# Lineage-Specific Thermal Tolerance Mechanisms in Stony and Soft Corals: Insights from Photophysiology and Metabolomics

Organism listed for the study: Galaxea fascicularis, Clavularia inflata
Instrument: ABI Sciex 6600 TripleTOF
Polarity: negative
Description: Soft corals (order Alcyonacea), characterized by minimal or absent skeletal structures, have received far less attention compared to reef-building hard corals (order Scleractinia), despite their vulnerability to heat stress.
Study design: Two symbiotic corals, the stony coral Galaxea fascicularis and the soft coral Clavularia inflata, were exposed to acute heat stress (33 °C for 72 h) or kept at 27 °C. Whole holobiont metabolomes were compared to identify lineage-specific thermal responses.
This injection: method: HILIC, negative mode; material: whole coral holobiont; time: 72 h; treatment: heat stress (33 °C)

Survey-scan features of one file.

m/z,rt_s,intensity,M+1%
388.217,50,3.2e3,-
233.014,50,3.2e3,-
303.886,50,2.7e3,-
198.040,50,2.3e3,-
241.216,50,3.2e4,-
416.245,50,2.4e4,22
208.025,50,1.5e4,-
129.019,50,1.1e4,-
418.261,50,4.1e3,-
434.265,50,4.0e3,-
159.030,50,2.7e3,-
169.848,50,2.3e3,-
537.303,51,2.2e4,-
226.485,51,2.0e4,-
332.160,51,5.2e3,-
234.123,51,3.2e3,-
386.024,51,2.5e3,-
854.506,52,2.6e4,-
835.476,52,2.5e4,-
343.225,52,2.1e4,-
794.485,52,1.8e4,-
804.443,52,1.8e4,-
223.170,52,1.8e4,-
836.492,52,1.2e4,63
841.501,52,1.0e4,-
392.244,52,6.5e3,-
840.493,52,6.0e3,-
349.269,52,6.0e3,-
749.523,52,3.8e3,-
185.012,52,2.3e3,-
779.426,52,2.2e4,-
175.148,52,2.1e4,-
801.410,52,1.9e4,-
232.046,52,1.1e4,-
216.050,52,1.0e4,-
316.199,52,8.7e3,-
390.152,52,8.0e3,-
811.468,52,7.2e3,-
248.096,52,4.0e3,-
265.107,52,3.5e3,-
745.483,52,3.5e3,-
931.535,52,2.9e3,-
130.015,52,2.5e3,-
382.031,53,3.1e4,-
380.033,53,3.0e4,-
240.050,53,2.0e4,-
778.534,53,1.4e4,-
376.214,53,8.5e3,-
241.767,53,5.6e3,-
792.461,53,5.2e3,-
776.521,53,4.7e3,-
80.667,53,4.2e3,-
344.087,53,4.0e3,-
175.023,53,3.1e3,-
399.135,53,2.7e3,-
366.194,54,1.3e4,-
989.469,54,6.1e3,53
303.097,54,4.0e3,-
325.986,54,2.8e3,-
362.197,54,2.7e3,-
403.258,54,2.1e3,-
293.175,54,1.4e4,-
877.539,54,1.3e4,-
571.237,54,1.3e4,-
619.228,54,1.1e4,32
617.230,54,1.0e4,-
243.764,54,8.8e3,-
381.263,54,8.6e3,-
872.509,54,8.4e3,-
449.264,54,6.7e3,-
378.130,54,6.4e3,-
567.198,54,6.1e3,-
411.977,54,5.6e3,-
321.241,54,5.1e3,-
160.842,54,5.0e3,-
78.675,54,4.4e3,-
477.055,54,4.0e3,-
79.361,54,3.7e3,-
477.219,54,3.6e3,-
1042.489,54,3.5e3,-
184.822,54,3.5e3,-
375.225,54,2.9e3,-
444.056,54,2.8e3,-
397.293,55,2.8e4,24
178.843,55,1.9e4,-
484.093,55,9.6e3,-
645.247,55,5.8e3,-
893.424,55,5.5e3,-
891.416,55,5.2e3,-
240.750,55,5.1e3,-
245.762,55,5.1e3,-
238.752,55,4.3e3,-
673.345,55,4.0e3,-
543.212,55,3.1e3,-
222.764,55,2.9e3,-
493.062,55,3.0e4,17
445.175,55,1.8e4,20
171.138,55,1.2e4,-
315.912,55,7.0e3,-
313.914,55,6.3e3,-
643.248,55,5.1e3,-
1017.503,55,4.7e3,53
81.365,55,4.0e3,-
865.391,55,3.3e3,-
689.101,55,3.3e3,-
818.462,55,3.1e3,-
181.841,55,2.9e3,-
142.917,55,2.6e3,-
491.063,56,2.6e4,20
849.501,56,2.4e4,62
443.176,56,1.8e4,-
378.229,56,1.2e4,-
836.468,56,9.5e3,-
182.824,56,7.7e3,-
233.988,56,6.0e3,-
824.500,56,5.6e3,-
191.018,56,4.7e3,-
689.106,56,4.6e3,-
893.568,56,4.2e3,-
483.108,56,3.4e3,-
823.489,56,3.2e3,-
406.807,56,3.1e3,-
821.474,56,2.4e3,-
239.969,56,1.8e3,-
937.505,57,2.0e4,60
843.493,57,1.5e4,-
571.245,57,1.4e4,-
419.254,57,7.0e3,-
888.499,57,4.2e3,55
828.608,57,4.2e3,-
704.194,57,3.8e3,-
702.199,57,3.7e3,-
987.453,57,3.5e3,-
410.803,57,2.7e3,-
585.253,57,2.3e3,-
237.970,57,2.0e3,-
845.491,57,2.4e4,-
408.803,57,5.9e3,-
1009.449,57,4.4e3,-
331.188,57,3.8e3,-
792.452,57,3.7e3,-
384.029,57,3.5e3,-
332.036,57,2.8e3,-
411.235,57,2.5e3,-
230.998,57,2.3e3,-
297.169,58,3.0e4,14
180.841,58,2.3e4,-
206.989,58,2.1e4,-
844.484,58,2.0e4,-
911.497,58,8.6e3,73
822.486,58,8.3e3,-
441.147,58,7.2e3,-
418.183,58,6.2e3,-
851.518,58,4.9e3,-
880.507,58,3.9e3,-
173.006,58,3.5e3,-
293.210,58,3.2e3,-
267.195,58,3.0e3,-
826.503,58,2.9e3,-
321.108,58,2.9e3,-
295.226,58,2.4e3,-
413.960,58,2.3e3,-
876.533,59,2.4e4,-
874.524,59,2.2e4,-
361.236,59,2.1e4,-
343.226,59,1.9e4,-
348.183,59,1.4e4,-
703.191,59,1.2e4,-
391.221,59,9.4e3,-
573.244,59,8.8e3,-
328.929,59,5.2e3,-
410.221,59,5.1e3,-
330.927,59,4.7e3,-
860.475,59,3.9e3,-
316.958,59,3.7e3,-
479.047,59,3.5e3,-
318.958,59,3.4e3,-
313.916,59,3.2e3,-
605.192,59,3.1e3,-
834.500,59,2.5e3,-
293.137,59,2.3e3,-
291.194,59,2.9e4,14
605.272,59,1.2e4,36
439.147,59,6.8e3,-
835.461,59,6.1e3,-
561.246,59,3.3e3,-
862.479,59,2.9e3,-
991.473,59,2.8e3,-
796.476,59,2.2e3,-
830.465,60,5.8e3,49
820.472,60,5.7e3,-
558.281,60,5.1e3,-
257.227,60,4.7e3,-
812.464,60,4.7e3,-
992.483,60,4.0e3,-
825.502,60,2.8e3,-
415.143,60,2.6e4,13
267.981,60,1.8e4,-
284.960,60,1.5e4,-
286.958,60,1.4e4,-
885.479,60,1.4e4,66
836.477,60,9.1e3,-
1035.464,60,8.4e3,69
253.091,60,5.6e3,-
463.129,60,3.7e3,-
397.987,60,2.7e3,-
659.501,60,2.7e3,-
551.340,60,2.4e3,-
572.310,61,2.1e4,-
269.979,61,1.9e4,-
260.979,61,1.6e4,-
481.195,61,1.4e4,-
479.198,61,1.4e4,-
701.192,61,1.2e4,-
569.225,61,8.0e3,-
413.128,61,6.0e3,-
993.568,61,4.1e3,-
890.562,62,2.2e4,46
258.981,62,1.6e4,-
878.548,62,1.2e4,37
822.497,62,6.7e3,-
567.203,62,4.6e3,-
473.151,62,3.4e3,-
368.016,62,1.6e4,-
864.535,62,1.4e4,-
366.017,62,1.3e4,-
837.478,62,1.2e4,74
888.551,62,1.1e4,40
862.535,62,1.1e4,61
299.200,62,1.0e4,-
393.226,62,8.7e3,-
226.307,62,8.6e3,-
143.107,62,6.7e3,-
991.490,62,6.6e3,-
816.485,62,6.4e3,-
155.071,62,5.0e3,-
299.258,62,4.7e3,-
465.129,62,3.7e3,-
796.507,62,3.5e3,-
808.478,62,3.4e3,-
357.045,62,2.3e3,-
218.045,63,5.9e3,-
235.133,63,5.6e3,-
971.531,63,4.4e3,-
318.064,63,3.8e3,-
350.199,63,3.4e3,-
364.109,63,2.8e3,-
247.132,63,2.5e3,-
341.210,63,2.4e3,-
129.055,64,1.3e4,-
241.071,64,1.3e4,-
824.575,64,1.2e4,-
293.175,64,1.2e4,-
383.206,64,1.1e4,20
802.564,64,1.1e4,-
727.282,64,1.1e4,31
810.642,64,1.1e4,44
725.283,64,1.0e4,39
863.510,64,8.7e3,-
858.608,64,7.4e3,-
808.624,64,7.0e3,41
175.006,64,6.5e3,-
796.625,64,5.9e3,44
273.221,64,5.4e3,-
812.544,64,5.3e3,-
780.586,64,5.2e3,-
800.553,64,4.9e3,-
271.206,64,4.6e3,-
817.572,64,3.8e3,-
859.464,64,3.8e3,-
463.292,64,3.8e3,-
596.439,64,3.7e3,-
559.288,64,2.8e3,-
984.576,64,2.3e3,-
275.039,64,2.2e3,-
782.610,64,1.4e4,50
383.278,64,1.2e4,21
832.573,64,1.2e4,51
855.623,64,8.1e3,-
858.602,64,8.0e3,-
804.554,64,6.2e3,49
860.604,64,5.9e3,-
754.572,64,5.8e3,-
831.581,64,5.5e3,-
811.643,64,5.1e3,-
776.564,64,4.5e3,-
1015.552,64,4.3e3,-
485.273,64,3.2e3,-
241.047,64,3.2e3,-
222.986,64,3.0e3,-
779.568,64,2.9e3,-
847.615,64,2.5e3,-
182.997,65,1.1e4,-
269.211,65,5.3e3,-
814.557,65,4.3e3,-
921.551,65,2.8e3,-
600.400,65,2.4e3,-
645.358,66,1.3e4,41
841.500,66,7.6e3,-
281.247,66,6.3e3,-
96.960,66,4.5e3,-
417.220,66,3.0e3,-
628.431,66,3.0e3,-
254.219,66,2.9e3,-
377.151,66,2.8e3,-
853.603,66,2.7e3,-
332.267,66,2.3e3,-
839.493,66,3.0e4,-
315.195,66,2.3e4,22
681.339,66,1.2e4,37
99.925,66,1.1e4,-
708.352,66,7.7e3,34
251.127,66,6.9e3,-
553.265,66,6.3e3,-
846.610,66,5.9e3,-
117.928,66,4.9e3,-
219.175,66,4.7e3,-
587.270,66,4.3e3,-
267.146,66,4.0e3,-
223.028,66,3.7e3,-
418.224,66,3.4e3,-
244.047,66,3.2e3,-
222.080,66,3.2e3,-
861.592,66,3.0e3,-
788.516,66,2.9e3,-
119.975,66,2.8e3,-
334.162,66,2.5e3,-
842.590,66,2.3e3,-
241.010,66,2.1e3,-
190.087,66,2.0e3,-
271.226,67,1.8e4,14
597.327,67,6.8e3,-
971.539,67,4.9e3,-
169.013,67,3.8e3,-
538.306,67,3.2e3,-
157.123,68,1.4e4,-
284.266,68,6.1e3,-
225.185,68,2.5e3,-
720.188,68,2.1e3,-
840.498,68,1.6e4,-
184.134,68,9.7e3,-
233.154,68,7.4e3,-
811.465,68,5.9e3,-
371.196,68,4.4e3,-
233.117,68,3.4e3,-
126.056,68,2.5e3,-
830.475,68,2.2e3,-
188.002,69,1.9e4,-
228.123,69,1.0e4,-
169.086,69,6.1e3,-
199.169,69,3.5e3,-
474.258,69,2.5e3,-
185.154,69,2.2e3,-
210.022,70,1.5e4,12
277.120,70,1.3e4,-
717.189,70,5.9e3,-
508.230,70,4.4e3,-
416.208,70,4.3e3,-
125.928,70,4.0e3,-
845.497,70,3.9e3,-
340.117,70,3.6e3,-
834.580,70,3.4e3,-
803.553,70,3.2e3,-
822.540,70,3.2e3,-
339.197,70,2.9e3,-
313.098,70,2.5e3,-
277.215,70,2.4e3,-
283.263,70,2.9e4,-
405.275,70,2.7e4,20
367.210,70,2.1e4,20
726.548,70,1.6e4,42
819.521,70,1.3e4,49
817.509,70,1.0e4,-
887.554,70,7.3e3,-
221.117,70,6.5e3,-
137.060,70,6.3e3,-
719.187,70,5.9e3,-
243.051,70,5.5e3,-
403.259,70,5.5e3,-
527.252,70,5.1e3,-
244.044,70,4.4e3,-
762.523,70,3.8e3,-
357.205,70,3.6e3,-
303.098,70,3.6e3,-
591.256,70,3.4e3,-
522.275,70,3.4e3,-
594.235,70,3.1e3,-
406.223,70,2.8e3,-
149.986,70,2.4e3,-
237.033,71,2.6e4,13
572.271,71,2.0e4,-
770.501,71,1.6e4,-
269.060,71,1.0e4,-
267.195,71,9.6e3,-
264.967,71,6.5e3,-
395.232,71,4.8e3,-
349.235,71,4.6e3,-
397.131,71,4.5e3,-
823.545,71,4.5e3,-
325.194,71,3.4e3,-
